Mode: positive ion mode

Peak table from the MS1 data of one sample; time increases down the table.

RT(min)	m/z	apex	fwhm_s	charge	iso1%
1.25	143.958	1.2e1	4	-	-
1.25	138.059	8.1e0	3	-	-
1.26	277.949	9.5e0	4	-	-
1.27	128.953	2.1e1	3	-	-
1.27	174.074	1.2e1	4	-	-
1.28	277.027	3.4e1	3	-	-
1.28	396.026	1.7e1	4	-	-
1.28	136.066	1.4e1	4	-	-
1.29	145.963	2.4e1	5	-	-
1.29	131.035	9.1e0	5	-	-
1.29	460.199	2.3e1	3	-	-
1.29	169.994	1.8e1	5	-	-
1.30	143.031	1.6e1	7	-	-
1.31	261.053	2.7e1	4	-	-
1.31	113.030	1.6e1	4	-	-
1.31	346.973	1.5e1	4	-	-
1.32	299.942	3.5e0	5	-	-
1.33	113.965	2.6e1	18	-	-
1.34	130.965	2.3e1	3	-	-
1.34	115.037	2.2e1	5	-	-
1.35	110.011	6.1e0	3	-	-
1.36	135.037	3.0e0	3	-	-
1.38	143.037	1.7e1	3	-	-
1.38	186.962	1.0e1	4	-	-
1.38	336.958	8.1e0	8	-	-
1.39	230.989	2.9e1	3	-	-
1.40	157.015	2.7e1	5	-	-
1.40	452.982	1.6e1	4	-	-
1.40	191.019	1.3e1	5	-	-
1.40	255.964	5.1e0	5	-	-
1.40	131.054	4.8e0	5	-	-
1.40	124.957	3.0e0	4	-	-
1.41	104.053	2.7e1	6	-	-
1.41	148.067	2.0e1	5	-	-
1.41	261.060	2.0e1	6	-	-
1.41	102.057	9.1e0	4	-	-
1.41	487.039	7.5e0	4	-	-
1.42	128.954	2.2e1	3	-	-
1.42	456.974	7.6e0	9	-	-
1.42	425.019	7.6e0	4	-	-
1.43	419.960	2.9e1	5	-	-
1.43	130.968	2.2e1	9	-	-
1.43	407.999	1.2e1	4	-	-
1.44	244.984	8.1e0	4	-	-
1.45	143.033	3.0e1	5	-	-
1.45	269.970	1.9e1	5	-	-
1.45	263.015	2.8e1	9	-	-
1.45	588.069	9.1e0	4	-	-
1.47	148.063	2.2e1	4	-	-
1.47	322.093	6.1e0	5	-	-
1.49	125.026	2.7e1	3	-	-
1.49	447.988	9.1e0	5	-	-
1.49	116.073	4.1e0	4	-	-
1.50	128.957	2.0e1	3	-	-
1.50	461.973	1.8e1	5	-	-
1.50	118.084	4.1e0	5	-	-
1.51	450.980	3.8e1	6	-	-
1.51	147.078	2.3e1	5	-	-
1.51	454.992	1.1e1	5	-	-
1.51	202.958	1.0e1	6	-	-
1.51	123.007	9.4e0	5	-	-
1.51	695.915	8.1e0	5	-	-
1.51	405.975	3.4e1	4	-	-
1.51	227.013	3.2e1	5	-	-
1.51	452.988	2.4e1	6	-	-
1.52	148.059	2.1e1	5	-	-
1.52	247.128	2.0e1	4	-	-
1.52	189.038	1.4e1	9	-	-
1.52	402.901	6.6e0	3	-	-
1.53	141.015	2.7e1	7	-	-
1.53	130.041	1.5e1	3	-	-
1.53	485.032	1.3e1	5	-	-
1.54	420.992	2.2e1	5	-	-
1.54	682.917	1.6e1	4	-	-
1.54	131.040	3.0e0	5	-	-
1.54	275.987	3.0e0	4	-	-
1.55	335.942	3.5e1	7	-	-
1.55	147.030	2.8e1	7	-	-
1.55	117.938	6.1e0	7	-	-
1.56	140.009	1.4e1	3	-	-
1.56	492.911	1.2e1	4	-	-
1.56	246.957	9.1e0	6	-	-
1.56	391.980	3.1e1	6	-	-
1.56	201.957	3.0e1	9	-	-
1.56	223.074	5.1e0	3	-	-
1.57	287.980	2.8e1	3	-	-
1.57	189.127	2.0e1	3	-	-
1.57	589.084	1.0e1	3	-	-
1.57	127.034	5.1e0	6	-	-
1.58	291.964	3.0e1	6	-	-
1.58	277.030	2.8e1	7	-	-
1.58	113.965	2.1e1	7	-	-
1.59	123.048	3.5e1	7	-	-
1.60	452.999	1.2e1	3	-	-
1.62	115.042	6.7e0	5	-	-
1.63	175.111	1.2e1	7	-	-
1.63	348.071	1.0e1	4	-	-
1.63	118.945	4.1e0	4	-	-
1.64	115.962	6.1e0	3	-	-
1.66	113.967	2.4e1	7	-	-
